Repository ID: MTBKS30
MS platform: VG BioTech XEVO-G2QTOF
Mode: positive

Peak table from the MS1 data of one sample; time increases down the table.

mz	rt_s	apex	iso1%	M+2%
130.161	735	4.5e2	-	-
245.115	735	7.3e2	-	-
236.960	735	5.3e2	-	-
236.966	735	4.8e2	-	-
367.183	735	3.8e2	-	-
413.174	735	3.5e2	-	-
240.159	736	4.1e2	-	-
236.146	736	3.6e2	-	-
111.021	736	3.1e2	-	-
245.117	737	6.9e2	-	-
351.185	737	4.7e2	-	-
335.199	737	5.5e2	-	-
234.963	737	5.1e2	-	-
153.141	737	5.2e2	-	-
365.169	737	3.3e2	-	-
289.144	737	5.1e2	-	-
236.142	737	4.4e2	-	-
153.138	737	6.6e2	12	-
338.344	738	3.4e2	-	-
202.178	738	3.2e2	-	-
146.977	738	3.0e2	-	-
130.159	738	4.7e2	-	-
234.960	738	4.5e2	-	-
254.152	738	3.2e2	-	-
128.107	738	7.1e2	-	-
236.145	739	4.6e2	-	-
234.964	739	5.6e2	-	-
187.127	739	3.1e2	-	-
351.199	739	3.4e2	-	-
202.179	739	3.9e2	-	-
367.190	739	4.5e2	-	-
245.114	739	7.7e2	-	-
236.137	739	3.3e2	-	-
236.962	740	5.3e2	-	-
335.197	740	6.1e2	-	-
240.159	740	3.6e2	-	-
254.152	740	3.2e2	-	-
289.136	740	4.9e2	-	-
124.085	740	6.3e2	-	-
289.142	740	5.0e2	-	-
367.185	741	4.8e2	-	-
124.086	741	7.1e2	-	-
236.965	741	5.7e2	-	-
335.193	741	5.5e2	-	-
365.166	741	3.1e2	-	-
236.143	741	4.5e2	-	-
231.100	741	3.2e2	-	-
234.962	741	6.7e2	-	-
354.407	741	3.6e2	-	-
146.977	741	3.5e2	-	-
335.199	742	5.3e2	-	-
349.178	742	5.1e2	-	-
335.204	742	3.9e2	-	-
100.075	742	3.3e2	-	-
233.077	742	3.2e2	-	-
240.162	743	3.5e2	-	-
351.197	743	3.8e2	-	-
202.181	743	3.0e2	-	-
365.172	743	3.6e2	-	-
146.980	743	5.5e2	-	-
104.109	744	4.4e2	-	-
144.984	744	8.3e2	-	-
254.155	744	4.5e2	-	-
351.192	744	4.0e2	-	-
234.965	744	7.2e2	-	-
236.143	744	4.6e2	28	-
111.018	744	3.2e2	-	-
124.087	744	7.3e2	-	-
367.197	744	3.1e2	-	-
337.206	745	3.0e2	-	-
236.963	745	5.8e2	-	-
289.142	745	5.5e2	-	-
365.174	745	3.3e2	-	-
202.179	745	3.0e2	-	-
354.413	745	3.4e2	-	-
366.368	745	4.8e2	-	-
335.194	745	4.1e2	-	-
240.160	746	3.6e2	-	-
366.374	746	5.2e2	-	-
236.139	746	3.3e2	-	-
349.172	746	3.1e2	-	-
130.161	746	3.1e2	-	-
236.965	746	6.1e2	-	-
234.963	746	6.1e2	-	-
559.084	746	3.2e2	-	-
254.153	747	5.0e2	21	-
365.176	747	3.2e2	-	-
335.199	747	6.1e2	-	-
559.096	747	6.2e2	-	-
569.368	747	3.8e2	-	-
146.978	747	3.9e2	-	-
536.166	748	5.6e2	-	-
254.155	748	4.6e2	-	-
351.193	748	3.7e2	-	-
537.166	748	3.7e2	-	-
399.196	749	3.3e2	-	-
569.358	749	4.2e2	-	-
537.171	749	3.2e2	-	-
558.094	749	7.5e2	-	-
558.103	749	6.4e2	-	-
559.092	750	4.8e2	-	-
240.162	750	4.2e2	-	-
559.099	750	4.2e2	-	-
569.376	750	3.6e2	-	-
236.146	750	4.2e2	-	-
351.194	750	3.5e2	-	-
171.149	750	6.2e2	-	-
367.187	751	4.3e2	-	-
340.358	751	4.5e2	-	-
202.179	751	3.3e2	-	-
289.144	751	5.8e2	-	-
289.138	751	5.2e2	-	-
153.136	751	4.3e2	-	-
187.124	751	3.1e2	-	-
236.146	752	6.4e2	-	-
240.158	752	3.7e2	-	-
234.965	752	6.6e2	-	-
289.143	752	4.4e2	-	-
236.142	752	3.0e2	-	-
558.091	753	3.0e2	-	-
171.151	753	5.4e2	-	-
349.180	753	4.2e2	-	-
349.175	753	3.7e2	-	-
236.962	753	5.2e2	-	-
353.208	753	3.7e2	-	-
234.960	753	3.5e2	-	-
367.175	753	3.2e2	-	-
365.174	753	3.6e2	-	-
240.156	754	4.4e2	-	-
234.964	754	6.3e2	-	-
124.088	754	6.4e2	-	-
240.164	754	4.8e2	-	-
130.159	755	7.0e2	-	-
202.182	755	4.2e2	-	-
349.175	755	3.7e2	-	-
225.169	755	3.5e2	-	-
351.198	755	3.4e2	-	-
557.086	755	3.1e2	-	-
240.161	755	4.2e2	-	-
289.139	756	4.0e2	-	-
171.147	756	4.3e2	-	-
171.150	756	5.3e2	-	-
240.159	756	5.6e2	-	-
130.158	756	5.1e2	-	-
335.202	756	5.0e2	-	-
236.145	757	5.5e2	-	-
351.195	757	3.3e2	-	-
100.077	757	3.2e2	-	-
245.120	757	5.9e2	-	-
289.137	757	3.8e2	-	-
202.180	757	4.5e2	-	-
225.172	757	4.0e2	-	-
349.177	757	6.0e2	-	-
335.196	757	4.1e2	-	-
236.966	758	4.9e2	-	-
202.177	758	3.5e2	-	-
245.118	759	6.1e2	-	-
254.153	759	4.7e2	-	-
202.181	759	3.9e2	-	-
130.160	759	5.4e2	-	-
289.138	759	4.5e2	-	-
335.199	760	4.0e2	-	-
236.148	760	3.5e2	-	-
128.103	760	5.1e2	-	-
289.143	760	4.2e2	-	-
349.177	760	5.0e2	-	-
236.147	761	3.4e2	-	-
171.150	761	4.8e2	-	-
351.197	761	3.2e2	-	-
236.967	761	5.1e2	-	-
367.188	761	3.3e2	-	-
124.084	762	8.4e2	-	-
245.113	762	5.4e2	-	-
349.180	762	4.9e2	-	-
289.135	762	3.3e2	-	-
153.142	762	3.9e2	-	-
171.147	762	4.7e2	-	-
236.145	763	4.5e2	-	-
236.962	763	5.1e2	-	-
351.194	763	3.3e2	-	-
111.020	763	3.1e2	-	-
335.203	763	4.4e2	-	-
171.144	764	3.1e2	-	-
224.158	764	3.1e2	-	-
236.141	764	4.3e2	-	-
171.148	764	4.2e2	-	-
234.966	764	6.0e2	-	-
289.140	764	3.5e2	-	-
365.168	765	3.2e2	-	-
236.966	765	5.4e2	-	-
171.151	765	3.8e2	-	-
234.963	766	6.7e2	-	-
289.146	766	4.7e2	-	-
236.141	766	3.7e2	-	-
351.197	766	3.3e2	-	-
158.119	766	3.1e2	-	-
183.979	766	6.6e2	-	-
411.099	766	6.6e2	-	-
438.049	766	6.0e2	-	-
286.907	766	5.6e2	-	-
455.126	766	4.4e2	-	-
245.008	766	3.2e2	-	-
249.046	766	8.6e2	-	-
190.978	766	8.6e2	-	-
226.010	766	8.5e2	-	-
392.042	766	7.2e2	-	-
182.022	766	7.1e2	-	-
268.944	766	5.4e2	-	-
393.055	766	5.4e2	-	-
127.967	766	5.0e2	-	-
73.531	766	5.0e2	-	-
250.134	766	4.9e2	-	-
158.079	766	4.6e2	-	-
243.882	766	4.6e2	-	-
201.976	766	4.6e2	-	-
169.046	766	4.3e2	-	-
158.114	766	3.7e2	-	-
391.042	766	3.6e2	-	-
214.014	766	3.3e2	-	-
335.115	766	3.2e2	-	-
412.104	766	3.1e2	-	-
99.968	767	7.8e2	-	-
249.122	767	7.8e2	-	-
152.035	767	7.3e2	-	-
99.512	767	5.9e2	-	-
116.069	767	5.6e2	-	-
382.922	767	5.1e2	-	-
94.545	767	4.4e2	-	-
132.137	767	3.3e2	-	-
265.155	767	3.3e2	-	-
176.012	767	5.0e2	-	-
337.088	767	5.0e2	-	-
104.070	767	3.5e2	-	-
95.044	767	3.5e2	-	-
313.905	767	8.4e2	-	-
183.962	767	7.0e2	-	-
145.050	767	5.1e2	-	-
335.074	767	4.0e2	-	-
353.088	767	3.8e2	-	-
97.027	767	3.6e2	-	-
314.914	767	3.4e2	-	-
382.929	767	7.4e2	-	-
341.901	767	4.0e2	-	-
648.210	767	3.9e2	-	-
218.982	767	3.7e2	-	-
449.111	767	5.7e2	-	-
278.016	767	5.1e2	-	-
160.025	767	4.7e2	-	-
225.990	767	4.1e2	-	-
315.930	767	3.5e2	-	-
236.991	767	6.3e2	-	-
200.025	767	6.1e2	-	-
399.046	767	5.1e2	-	-
221.537	767	4.3e2	-	-
290.056	767	3.6e2	-	-
136.062	767	3.4e2	-	-
152.038	767	4.9e2	-	-
176.968	767	4.0e2	-	-
182.025	767	4.0e2	-	-
355.933	767	3.7e2	-	-
241.055	767	3.3e2	-	-
226.008	767	3.3e2	-	-
273.895	767	3.3e2	-	-
345.921	767	3.0e2	-	-
137.963	768	7.6e2	-	-
153.960	768	4.9e2	-	-
147.078	768	4.7e2	-	-
293.890	768	8.2e2	-	-
110.007	768	7.4e2	-	-
447.052	768	5.8e2	-	-
257.940	768	5.5e2	-	-
334.917	768	3.5e2	-	-
274.905	768	3.3e2	-	-
252.461	768	3.2e2	-	-
300.899	768	3.0e2	-	-
132.531	768	8.4e2	-	-
154.966	768	8.2e2	-	-
99.512	768	8.1e2	-	-
92.004	768	6.8e2	-	-
117.959	768	5.9e2	-	-
125.973	768	5.4e2	-	-
144.991	768	4.4e2	-	-
98.961	768	6.5e2	-	-
92.502	768	5.6e2	-	-
289.984	768	4.6e2	-	-
165.990	768	3.4e2	-	-
293.879	768	3.3e2	-	-
138.969	768	3.2e2	-	-
295.882	768	4.4e2	-	-
263.891	768	4.1e2	-	-
180.989	768	3.3e2	-	-
109.521	768	7.5e2	-	-
176.954	768	6.2e2	-	-
190.977	768	5.6e2	-	-
284.914	768	5.2e2	-	-
113.518	768	4.4e2	-	-
202.995	768	3.4e2	-	-
144.987	768	5.2e2	-	-
89.008	768	4.6e2	-	-
180.008	768	4.2e2	-	-
138.980	768	4.1e2	-	-
165.980	768	3.4e2	-	-
125.985	768	8.7e2	-	-
153.960	768	4.0e2	-	-
304.921	768	3.7e2	-	-
81.520	768	3.6e2	-	-
203.972	768	4.9e2	-	-
181.993	768	4.5e2	-	-
167.999	769	3.5e2	-	-
102.034	769	8.4e2	-	-
256.917	769	6.3e2	-	-
94.043	769	4.1e2	-	-
100.509	769	3.2e2	-	-
169.976	769	4.8e2	-	-
165.985	769	4.1e2	-	-
179.997	769	3.8e2	-	-
181.989	770	3.1e2	-	-
125.990	770	3.1e2	-	-
188.977	770	5.7e2	19	-
128.951	770	4.5e2	-	-
256.917	770	6.3e2	-	-
302.894	770	3.5e2	-	-
160.980	771	3.9e2	-	-
224.988	771	3.8e2	-	-
141.955	771	3.5e2	-	-
256.914	771	4.8e2	-	-
157.999	771	3.2e2	-	-
169.981	772	3.2e2	-	-
125.967	772	3.2e2	-	-
137.966	772	3.8e2	-	-
183.963	772	3.5e2	-	-
165.982	772	8.6e2	-	-
182.987	772	8.1e2	-	-
158.003	772	5.3e2	-	-
108.961	772	3.5e2	-	-
113.963	772	4.3e2	-	-
154.990	773	8.7e2	-	-
169.975	773	7.4e2	-	-
125.961	773	3.6e2	-	-
282.910	773	4.0e2	-	-
157.999	773	3.5e2	-	-
176.953	773	3.3e2	-	-
176.957	774	3.7e2	-	-
176.950	774	3.1e2	-	-
168.003	774	4.9e2	-	-
284.917	774	4.7e2	-	-
258.914	774	3.1e2	-	-
249.915	775	4.2e2	-	-
165.975	775	4.0e2	-	-
141.956	775	3.4e2	-	-
160.983	775	4.1e2	-	-
125.965	775	3.4e2	-	-
354.834	775	5.2e2	-	-
353.834	775	3.3e2	-	-
258.893	776	4.0e2	-	-
110.521	776	3.3e2	-	-
171.993	776	3.4e2	-	-
113.963	776	5.3e2	-	-
243.886	776	3.2e2	-	-
242.882	776	3.9e2	-	-
354.843	776	3.3e2	-	-
112.518	776	3.7e2	-	-
169.978	776	7.2e2	-	-
165.984	776	7.1e2	-	-
158.001	776	3.3e2	-	-
90.506	777	5.8e2	-	-
144.981	777	5.1e2	-	-
199.987	777	4.0e2	-	-
188.961	777	3.4e2	-	-
111.521	777	4.5e2	-	-
195.994	777	6.4e2	-	-
167.994	777	5.2e2	-	-
167.999	777	5.0e2	-	-
178.987	777	3.6e2	-	-
158.006	777	3.4e2	-	-
186.950	777	3.9e2	-	-
172.957	777	3.3e2	-	-
154.966	777	4.1e2	-	-
113.016	777	3.1e2	-	-
165.981	777	6.7e2	-	-
149.988	777	5.2e2	-	-
186.982	777	4.5e2	-	-
146.979	777	3.7e2	-	-
112.519	777	3.2e2	-	-
213.894	777	3.2e2	-	-
223.988	778	6.8e2	-	-
154.964	778	5.4e2	-	-
158.005	778	3.8e2	-	-
156.964	778	3.1e2	-	-
109.022	778	4.4e2	-	-
144.983	779	3.5e2	-	-
254.914	779	3.1e2	-	-
241.876	780	4.6e2	-	-
156.965	780	4.1e2	-	-
180.990	780	3.0e2	-	-
202.950	780	4.5e2	-	-
111.983	780	3.8e2	-	-
159.966	780	3.4e2	-	-
137.988	781	3.0e2	-	-
202.955	781	3.6e2	-	-
